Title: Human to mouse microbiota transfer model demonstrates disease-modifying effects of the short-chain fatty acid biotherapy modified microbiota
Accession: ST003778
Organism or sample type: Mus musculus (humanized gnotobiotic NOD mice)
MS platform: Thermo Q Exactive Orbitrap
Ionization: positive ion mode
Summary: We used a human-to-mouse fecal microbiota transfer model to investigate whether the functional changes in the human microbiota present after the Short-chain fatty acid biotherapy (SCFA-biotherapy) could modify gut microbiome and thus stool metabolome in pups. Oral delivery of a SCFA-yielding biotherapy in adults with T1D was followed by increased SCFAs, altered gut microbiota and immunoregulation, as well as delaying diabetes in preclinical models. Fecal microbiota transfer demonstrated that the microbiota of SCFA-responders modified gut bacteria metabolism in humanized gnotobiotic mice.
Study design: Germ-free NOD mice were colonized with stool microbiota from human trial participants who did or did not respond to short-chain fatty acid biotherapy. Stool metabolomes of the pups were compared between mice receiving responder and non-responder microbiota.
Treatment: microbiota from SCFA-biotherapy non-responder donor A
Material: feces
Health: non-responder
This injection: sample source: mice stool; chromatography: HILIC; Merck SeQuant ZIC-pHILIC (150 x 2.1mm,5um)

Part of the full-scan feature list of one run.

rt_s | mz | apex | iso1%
985 | 264.0720 | 1.7e6 | -
985 | 234.1456 | 1.2e6 | -
985 | 285.1571 | 1.2e6 | -
986 | 261.0490 | 2.9e6 | -
987 | 416.2158 | 1.5e6 | -
988 | 300.0958 | 1.6e6 | -
988 | 317.1469 | 1.5e6 | -
988 | 274.1279 | 1.1e6 | 43
988 | 289.1502 | 1.0e6 | -
989 | 258.1453 | 1.2e6 | -
989 | 163.0507 | 1.1e6 | -
991 | 531.2682 | 3.5e6 | 32
991 | 377.1546 | 2.2e6 | 20
991 | 311.0745 | 1.5e6 | -
991 | 361.1854 | 1.3e6 | 20
991 | 278.0875 | 1.0e6 | -
991 | 329.0982 | 2.2e6 | 19
991 | 262.0503 | 1.3e6 | -
993 | 321.1783 | 2.6e6 | 15
993 | 253.1191 | 1.4e6 | 26
993 | 359.1805 | 1.1e6 | -
994 | 335.1010 | 2.8e6 | -
994 | 185.0563 | 1.2e6 | -
995 | 148.0972 | 4.8e6 | -
995 | 296.1973 | 2.4e6 | -
996 | 277.1230 | 2.4e6 | -
996 | 276.1552 | 2.2e6 | -
996 | 204.1347 | 1.7e6 | -
996 | 96.9279 | 1.5e6 | -
996 | 268.1399 | 1.2e6 | -
996 | 327.1549 | 1.1e6 | -
996 | 246.1090 | 1.0e6 | -
996 | 174.1131 | 1.0e6 | -
997 | 301.1166 | 1.0e6 | 32
1000 | 160.9018 | 5.1e6 | -
1000 | 471.2200 | 1.1e6 | -
1001 | 372.1143 | 1.5e6 | -
1001 | 194.8776 | 1.4e6 | -
1001 | 413.2287 | 1.4e6 | -
1002 | 407.2296 | 1.6e6 | -
